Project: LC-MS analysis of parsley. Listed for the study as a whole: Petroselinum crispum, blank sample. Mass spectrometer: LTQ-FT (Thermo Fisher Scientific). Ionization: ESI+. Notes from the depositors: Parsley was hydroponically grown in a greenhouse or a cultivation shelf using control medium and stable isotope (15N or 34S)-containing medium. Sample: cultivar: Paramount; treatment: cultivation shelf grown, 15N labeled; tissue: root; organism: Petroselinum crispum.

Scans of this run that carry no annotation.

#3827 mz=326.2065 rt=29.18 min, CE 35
mz,intensity
131.149,4
149.150,7
157.078,14
177.080,18
235.196,33
236.272,5
249.209,39
250.202,7
253.144,3
267.183,8
307.221,100
308.261,21

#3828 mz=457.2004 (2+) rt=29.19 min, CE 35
mz,intensity
159.259,25
209.091,40
299.053,23
411.350,25
413.237,79
421.287,34
439.152,100
448.853,28
621.690,18

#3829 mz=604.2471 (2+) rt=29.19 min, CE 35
mz,intensity
325.311,41
421.567,28
425.488,31
441.493,38
524.862,100
558.020,40
559.526,24
717.975,37
776.112,72
961.877,46

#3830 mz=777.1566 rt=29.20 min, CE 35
mz,intensity
517.281,4
559.239,5
570.305,8
571.161,33
646.367,32
647.201,100
700.289,5
701.207,16
759.320,8

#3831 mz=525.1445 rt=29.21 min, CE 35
mz,intensity
180.870,20
251.074,18
273.201,18
300.921,25
303.141,100
305.191,31
307.176,13
345.050,24
348.262,18
349.002,13
359.336,71
363.105,83
391.222,10
405.186,21
415.342,25
421.236,21
435.054,15
439.250,25
475.233,35
507.203,31

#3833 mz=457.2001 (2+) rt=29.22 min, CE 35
mz,intensity
209.148,100
211.245,25
218.172,22
323.326,32
325.050,40
421.503,38
439.548,38
619.535,38

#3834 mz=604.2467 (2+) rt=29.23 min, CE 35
mz,intensity
236.015,25
291.153,36
393.135,25
437.554,49
438.189,53
456.768,100
512.807,23
547.784,23
557.497,71
560.247,62
588.888,33
594.584,54
595.772,70
635.017,36
643.756,36
660.244,33

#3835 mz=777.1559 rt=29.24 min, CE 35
mz,intensity
559.230,3
570.173,6
571.259,36
646.377,36
647.264,100
700.174,3
701.233,21
759.200,8

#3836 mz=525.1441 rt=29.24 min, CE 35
mz,intensity
260.942,12
303.025,24
304.255,16
316.875,16
349.089,14
363.138,25
375.413,21
377.419,19
391.399,14
405.108,57
419.279,21
439.361,14
459.765,11
476.359,21
480.959,16
489.387,19
506.205,52
507.242,100

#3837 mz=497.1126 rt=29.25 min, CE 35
mz,intensity
298.881,8
334.831,14
348.930,45
349.874,14
367.269,25
404.871,7
409.371,17
419.046,8
432.301,12
443.163,23
455.979,19
461.245,26
474.081,12
478.503,35
479.144,100

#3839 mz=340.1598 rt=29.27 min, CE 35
mz,intensity
148.993,5
198.117,6
226.035,7
248.078,8
255.095,6
258.991,20
267.209,42
278.275,11
281.905,8
294.930,26
304.267,9
307.332,11
308.289,68
312.017,11
317.149,15
321.047,36
322.171,100
323.257,51
324.244,6
330.807,8
331.829,9

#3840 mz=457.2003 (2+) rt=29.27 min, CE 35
mz,intensity
209.268,21
229.210,21
251.255,16
252.747,24
309.440,26
325.222,26
361.332,15
411.168,17
413.413,24
429.519,21
439.310,100
637.961,17
661.648,22

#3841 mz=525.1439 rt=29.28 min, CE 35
mz,intensity
188.999,15
293.153,22
301.302,19
363.352,42
371.042,20
377.274,25
383.853,17
389.207,12
393.246,68
395.285,29
405.217,19
409.262,22
431.139,25
438.932,69
451.322,15
461.815,21
464.917,22
470.828,21
507.175,100
515.676,15

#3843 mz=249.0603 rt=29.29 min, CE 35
mz,intensity
114.902,10
116.952,5
126.967,8
145.028,4
172.986,18
177.007,100
203.199,3
230.954,31

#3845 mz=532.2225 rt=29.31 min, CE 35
mz,intensity
281.193,12
314.763,32
316.839,13
335.299,25
351.915,13
352.858,100
384.239,11
407.686,12
444.887,17
466.749,18
471.578,28
487.088,14
508.858,24
514.141,34
523.627,28

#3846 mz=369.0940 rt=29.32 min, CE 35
mz,intensity
207.003,100

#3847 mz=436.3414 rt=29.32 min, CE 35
mz,intensity
391.089,100
418.050,3

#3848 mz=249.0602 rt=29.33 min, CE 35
mz,intensity
100.993,5
114.959,9
117.008,5
127.027,8
173.004,35
177.054,100
203.053,5
230.885,45

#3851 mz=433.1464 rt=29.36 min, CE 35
mz,intensity
138.985,48
180.980,4
198.972,3
240.932,7
247.203,15
253.175,4
265.130,9
266.986,5
271.066,32
283.137,18
284.010,5
285.282,47
295.155,20
301.093,100
323.000,4
325.261,8
345.098,4
361.349,6
414.496,7
415.191,69
418.802,6

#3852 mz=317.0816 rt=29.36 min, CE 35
mz,intensity
122.880,100
185.064,6
195.061,32
271.191,6
273.157,33
281.102,8
299.127,24

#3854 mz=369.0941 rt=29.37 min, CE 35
mz,intensity
207.000,100

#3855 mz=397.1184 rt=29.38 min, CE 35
mz,intensity
249.039,15
265.152,4
267.120,100
321.237,6
379.254,4

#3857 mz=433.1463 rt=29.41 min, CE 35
mz,intensity
139.042,35
162.993,4
180.905,3
241.141,5
247.090,13
253.099,6
259.046,5
265.066,7
270.941,25
277.156,5
283.133,18
285.178,23
295.049,15
301.142,100
325.324,7
415.224,47
424.276,5

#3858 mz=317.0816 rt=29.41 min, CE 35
mz,intensity
122.900,100
184.972,12
194.935,30
273.183,11
299.011,13

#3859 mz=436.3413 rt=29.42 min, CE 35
mz,intensity
390.973,100
418.063,4

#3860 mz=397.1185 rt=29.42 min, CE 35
mz,intensity
235.142,5
249.034,18
265.260,3
267.019,100
321.155,8
379.160,11

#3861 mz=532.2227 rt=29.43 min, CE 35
mz,intensity
317.055,40
323.281,49
353.026,100
356.368,59
370.034,43
399.927,34
435.368,65
439.899,49
442.366,37
477.184,43
511.876,85
519.772,65

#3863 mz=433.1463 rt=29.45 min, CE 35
mz,intensity
138.949,31
145.066,4
181.004,5
241.091,4
247.125,11
259.086,6
267.094,5
271.050,25
277.242,6
283.148,17
285.109,17
295.059,14
301.107,100
325.262,17
397.107,4
415.231,68

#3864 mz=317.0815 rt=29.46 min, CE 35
mz,intensity
122.861,100
185.081,27
195.059,31
227.007,3
271.137,4
273.142,10
299.220,16
308.199,5

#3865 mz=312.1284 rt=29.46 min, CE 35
mz,intensity
104.914,4
230.881,20
249.028,22
259.129,4
270.941,3
276.963,100
294.209,4

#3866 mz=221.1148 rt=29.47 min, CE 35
mz,intensity
90.886,41
116.882,5
175.027,8
185.123,29
193.176,3
203.050,100

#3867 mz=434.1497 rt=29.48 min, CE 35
mz,intensity
138.888,13
146.064,3
267.238,6
271.229,11
283.194,4
284.194,4
285.161,18
286.158,10
295.074,18
301.123,41
302.183,28
325.250,44
389.292,8
397.393,4
415.267,100
416.272,36

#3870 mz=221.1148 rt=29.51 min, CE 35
mz,intensity
90.876,41
116.897,5
175.030,6
185.040,28
202.997,100

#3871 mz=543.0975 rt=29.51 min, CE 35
mz,intensity
337.016,32
390.957,3
408.183,4
413.019,100
413.931,4
440.185,13
478.199,19
505.320,5
525.285,63

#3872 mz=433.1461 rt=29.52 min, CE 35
mz,intensity
138.992,16
181.078,6
236.839,3
240.913,5
248.038,5
254.190,3
271.145,6
284.124,3
285.108,6
286.043,6
301.135,31
302.208,23
325.239,49
326.291,6
333.330,4
352.391,3
355.097,4
397.457,4
415.347,100
416.164,32
425.232,4

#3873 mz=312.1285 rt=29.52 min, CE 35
mz,intensity
105.030,5
231.089,19
248.921,26
259.098,7
266.053,3
276.963,100
294.040,15

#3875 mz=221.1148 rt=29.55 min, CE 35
mz,intensity
90.927,40
116.900,4
175.151,5
185.019,28
203.036,100

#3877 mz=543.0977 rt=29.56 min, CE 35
mz,intensity
337.072,26
381.338,10
412.486,24
413.242,100
467.157,3
478.016,17
525.188,87
534.376,5

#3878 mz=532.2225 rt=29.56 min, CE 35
mz,intensity
244.146,25
335.191,33
352.822,77
355.356,27
356.240,32
392.218,16
401.353,17
426.400,22
448.157,15
455.991,25
471.221,17
486.154,100
496.148,25
502.223,20
514.217,38

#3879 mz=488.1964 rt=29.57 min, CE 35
mz,intensity
272.985,100
291.187,23
308.766,97
326.402,14
347.242,19
356.332,29
358.090,20
398.409,16
399.288,10
424.928,10
427.005,28
453.246,32
458.205,11
470.377,54
471.192,14

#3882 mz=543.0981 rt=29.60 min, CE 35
mz,intensity
187.202,3
337.021,18
395.175,5
413.148,100
477.949,14
525.285,49

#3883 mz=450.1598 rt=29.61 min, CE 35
mz,intensity
170.907,13
270.712,12
277.122,12
294.993,10
300.938,60
302.368,19
319.239,70
320.137,100
347.092,14
389.351,11
431.906,39
440.813,12

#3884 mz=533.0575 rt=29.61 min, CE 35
mz,intensity
349.047,11
353.014,3
355.177,12
400.894,9
451.192,6
457.026,18
487.000,100

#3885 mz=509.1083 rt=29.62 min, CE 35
mz,intensity
171.033,80
261.029,100
303.191,6
347.153,11
455.174,7
473.202,30
491.296,58

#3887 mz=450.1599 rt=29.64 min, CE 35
mz,intensity
215.093,8
262.304,6
264.900,8
283.335,11
295.061,18
301.007,38
302.185,25
318.070,18
319.109,75
320.210,100
374.006,15
386.294,16
389.323,12
400.737,16
405.417,6
409.198,10
431.239,40
432.248,26
435.224,18
441.810,16

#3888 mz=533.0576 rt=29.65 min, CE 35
mz,intensity
349.006,12
352.948,3
355.153,14
401.115,8
451.037,4
457.098,15
486.993,100

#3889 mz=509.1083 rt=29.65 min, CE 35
mz,intensity
170.989,94
261.073,100
303.004,9
347.034,8
351.016,9
455.175,8
473.168,27
491.104,52

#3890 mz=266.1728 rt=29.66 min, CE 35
mz,intensity
151.862,6
183.114,5
191.190,5
192.131,4
195.190,4
197.773,3
201.824,6
202.940,3
220.032,18
221.163,100
234.818,4
236.751,9
248.169,53
249.160,10
250.894,6
257.102,15

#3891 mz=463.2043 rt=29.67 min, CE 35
mz,intensity
180.971,6
208.199,7
217.189,9
225.796,6
243.210,100
277.200,14
311.346,5
321.213,6
329.231,75
331.324,6
333.111,6
343.243,5
347.099,16
373.192,8
418.192,8
419.483,7
423.719,8
427.304,6
445.220,62

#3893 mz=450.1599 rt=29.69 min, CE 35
mz,intensity
132.942,8
139.052,9
181.110,7
222.131,9
253.131,10
258.873,16
300.989,7
312.074,10
319.247,100
320.145,40
321.081,10
355.197,16
374.413,29
386.040,28
401.311,10
404.018,10
404.989,7
431.492,8
432.263,26
440.784,7

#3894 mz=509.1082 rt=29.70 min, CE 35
mz,intensity
171.004,62
261.113,100
303.056,6
351.186,3
455.226,7
473.102,22
491.247,41
